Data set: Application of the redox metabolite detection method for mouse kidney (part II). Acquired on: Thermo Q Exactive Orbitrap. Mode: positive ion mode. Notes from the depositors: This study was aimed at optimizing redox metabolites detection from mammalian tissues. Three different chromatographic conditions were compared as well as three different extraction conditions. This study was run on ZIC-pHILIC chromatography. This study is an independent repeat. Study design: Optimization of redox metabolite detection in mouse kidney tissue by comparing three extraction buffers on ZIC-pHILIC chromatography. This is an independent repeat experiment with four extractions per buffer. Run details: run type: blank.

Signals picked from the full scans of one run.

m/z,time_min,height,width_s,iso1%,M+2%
154.948,11.49,6.6e4,391,-,-
284.867,11.49,4.4e4,222,-,-
382.876,11.49,3.7e4,39,-,-
296.918,11.49,3.6e4,33,-,-
464.144,11.49,3.6e4,37,-,-
280.162,11.49,3.4e4,39,-,-
101.060,11.53,3.6e4,68,-,-
173.165,11.57,3.7e4,28,-,-
115.095,11.57,3.5e4,44,-,-
391.960,11.60,3.6e4,37,-,-
758.221,11.60,3.4e4,9,-,-
457.158,11.64,4.1e4,181,-,-
304.936,11.67,4.2e4,170,-,-
74.096,11.71,3.8e6,9,-,-
338.341,11.71,6.0e4,234,-,-
287.221,11.71,3.7e4,59,-,-
409.183,11.71,3.6e4,83,-,-
98.984,11.71,3.5e4,87,-,-
238.888,11.82,5.4e4,22,-,-
179.064,11.82,4.0e4,102,-,-
164.920,11.86,2.2e5,20,-,-
204.913,11.86,7.0e4,24,-,-
198.896,11.86,6.4e4,20,-,-
304.860,11.86,4.4e4,20,-,-
270.884,11.86,3.6e4,17,-,-
168.123,11.86,3.4e4,28,-,-
142.938,11.89,2.0e5,24,-,-
158.903,11.89,3.7e4,11,-,-
180.894,11.89,3.5e4,13,-,-
74.096,11.93,3.5e6,11,-,-
183.138,11.97,3.8e4,28,-,-
226.159,11.97,3.6e4,26,-,-
183.149,11.97,3.4e4,31,-,-
268.104,12.00,4.5e4,31,-,-
128.953,12.04,1.1e6,9,-,-
139.050,12.04,5.4e4,48,-,-
101.060,12.07,4.1e4,20,-,-
115.075,12.07,3.7e4,139,-,-
74.096,12.11,3.5e6,15,-,-
311.944,12.11,4.1e4,46,-,-
128.953,12.15,1.1e6,11,-,-
188.129,12.15,3.9e4,107,-,-
177.055,12.15,3.5e4,98,-,-
340.248,12.18,5.2e4,61,-,-
117.091,12.18,4.3e4,98,-,-
280.162,12.18,3.6e4,39,-,-
288.195,12.29,5.3e4,318,-,-
149.060,12.29,4.4e4,17,-,-
287.221,12.29,3.7e4,33,-,-
102.091,12.29,3.7e4,31,-,-
201.160,12.29,3.7e4,37,-,-
439.220,12.29,3.4e4,13,-,-
109.101,12.29,3.4e4,39,-,-
164.930,12.33,5.1e4,242,-,-
125.096,12.33,3.7e4,118,-,-
74.096,12.36,3.6e6,9,-,-
260.912,12.36,4.9e4,177,-,-
180.939,12.36,4.2e4,111,-,-
116.107,12.36,3.8e4,33,-,-
263.910,12.36,3.6e4,22,-,-
352.921,12.36,3.5e4,37,-,-
366.874,12.40,3.5e4,59,-,-
100.039,12.47,4.3e4,59,-,-
183.138,12.47,3.8e4,13,-,-
274.893,12.47,3.8e4,70,-,-
120.089,12.51,4.9e4,100,-,-
253.179,12.51,3.5e4,41,-,-
327.078,12.51,3.5e4,11,-,-
204.087,12.51,3.4e4,61,-,-
142.948,12.55,6.4e4,352,-,-
294.206,12.55,4.5e4,61,-,-
438.841,12.55,3.9e4,22,-,-
182.190,12.58,4.3e4,87,-,-
116.002,12.58,4.0e4,320,-,-
140.126,12.58,3.6e4,76,-,-
160.181,12.69,3.4e4,24,-,-
209.165,12.69,3.4e4,13,-,-
256.263,12.69,3.4e4,41,-,-
128.953,12.73,1.2e6,26,-,-
139.050,12.73,6.3e4,17,-,-
125.096,12.73,3.7e4,46,-,-
197.153,12.76,3.9e4,94,-,-
74.096,12.80,3.5e6,22,-,-
545.460,12.84,3.4e4,13,-,-
74.096,12.87,3.7e6,11,-,-
302.868,12.87,6.5e4,285,-,-
223.063,12.87,3.8e4,129,-,-
139.050,12.91,6.1e4,15,-,-
177.054,12.91,3.4e4,48,-,-
201.160,12.95,4.0e4,35,-,-
499.205,12.95,3.9e4,127,-,-
280.899,12.95,3.5e4,11,-,-
185.153,12.98,3.4e4,35,-,-
128.953,13.02,1.2e6,20,-,-
438.841,13.06,4.3e4,48,-,-
186.185,13.09,3.5e4,74,-,-
74.096,13.13,3.6e6,11,-,-
122.006,13.13,6.5e4,352,-,-
73.065,13.20,3.7e4,129,-,-
296.918,13.20,3.5e4,54,-,-
98.984,13.20,3.4e4,52,-,-
74.096,13.24,3.5e6,9,-,-
318.900,13.24,6.8e4,366,-,-
170.925,13.24,3.6e4,70,-,-
220.919,13.27,8.2e4,361,-,-
146.165,13.35,1.1e6,433,-,-
116.071,13.35,5.4e4,109,-,-
137.984,13.35,4.8e4,52,-,-
464.144,13.35,4.6e4,37,-,-
278.903,13.35,4.2e4,65,-,-
74.096,13.42,3.5e6,13,-,-
448.363,13.45,3.8e4,26,-,-
218.895,13.49,6.6e4,322,-,-
417.238,13.49,4.5e4,20,-,-
281.921,13.53,4.4e4,148,-,-
128.953,13.56,1.3e6,20,-,-
160.120,13.56,5.2e4,159,-,-
183.138,13.56,4.3e4,17,-,-
180.939,13.56,4.2e4,115,-,-
371.315,13.56,4.2e4,110,-,-
366.874,13.56,3.8e4,9,-,-
304.936,13.60,3.9e4,210,-,-
74.096,13.64,4.3e6,11,-,-
139.050,13.64,6.3e4,36,-,-
284.149,13.64,3.5e4,17,-,-
288.195,13.67,3.4e4,9,-,-
202.933,13.71,3.9e4,102,-,-
250.051,13.75,1.1e5,349,-,-
236.897,13.75,1.0e5,451,-,-
396.916,13.75,5.4e4,99,-,-
332.162,13.78,4.2e4,172,-,-
313.175,13.78,3.4e4,13,-,-
339.131,13.82,3.6e4,90,-,-
74.096,13.85,3.4e6,9,-,-
128.953,13.93,1.2e6,26,-,-
125.038,13.96,3.4e4,40,-,-
218.936,14.00,3.6e4,207,-,-
160.181,14.07,3.7e4,200,-,-
183.138,14.07,3.5e4,54,-,-
74.096,14.17,4.1e6,34,-,-
153.138,14.17,4.3e4,216,-,-
250.086,14.20,3.4e4,172,-,-
417.238,14.22,3.7e4,270,-,-
139.050,14.25,6.8e4,52,-,-
492.404,14.25,3.6e4,120,-,-
258.856,14.37,4.5e4,48,-,-
98.984,14.40,3.9e4,77,-,-
290.853,14.57,4.3e4,121,-,-
234.148,14.57,3.7e4,210,-,-
282.932,14.57,3.4e4,135,-,-
128.071,14.57,3.4e4,27,-,-
280.162,14.62,3.8e4,197,-,-
359.196,14.65,3.6e4,88,-,-
74.096,14.67,3.7e6,18,-,-
268.103,14.67,4.0e4,346,-,-
259.916,14.70,3.6e4,114,-,-
322.295,14.70,3.5e4,119,-,-
162.907,14.72,1.4e5,127,-,-
128.953,14.75,9.6e5,13,-,-
175.119,14.85,5.7e4,57,-,-
194.154,14.85,4.1e4,336,-,-
74.096,14.87,3.9e6,13,-,-
324.828,14.87,4.2e4,106,-,-
257.932,14.87,3.7e4,25,-,-
139.123,14.90,6.5e5,60,-,-
240.884,14.90,5.1e4,64,-,-
170.925,14.90,3.8e4,211,-,-
199.123,14.90,3.8e4,101,-,-
184.889,14.92,1.6e5,135,-,-
224.881,14.92,7.9e4,112,-,-
74.098,14.92,5.2e4,18,-,-
237.909,14.95,5.5e4,103,-,-
262.143,14.95,3.4e4,340,-,-
218.864,14.97,7.2e4,111,-,-
128.953,15.10,9.0e5,25,-,-
139.050,15.25,5.5e4,31,-,-
74.096,15.27,3.7e6,27,-,-
128.953,15.32,9.0e5,21,-,-
74.098,15.35,4.7e4,10,-,-
370.982,15.42,3.6e4,78,-,-
209.165,15.59,3.8e4,120,-,-
139.050,15.62,6.2e4,25,-,-
128.953,15.69,9.0e5,10,-,-
74.096,15.74,3.8e6,15,-,-
103.955,15.77,3.6e4,169,-,-
121.966,15.82,3.8e4,162,-,-
758.220,15.84,4.4e4,248,-,-
74.096,15.97,3.7e6,18,-,-
300.201,16.09,3.7e4,141,-,-
139.050,16.32,6.5e4,153,-,-
138.091,16.37,3.5e4,284,-,-
128.953,16.39,8.6e5,33,-,-
406.887,16.59,3.6e4,22,-,-
74.096,16.62,3.6e6,31,-,-
353.934,16.69,3.4e4,172,-,-
448.363,16.72,4.2e4,72,-,-
340.248,16.79,7.3e4,127,-,-
74.096,16.84,3.3e6,19,-,-
128.953,16.92,8.1e5,43,-,-
370.982,16.92,4.6e4,99,-,-
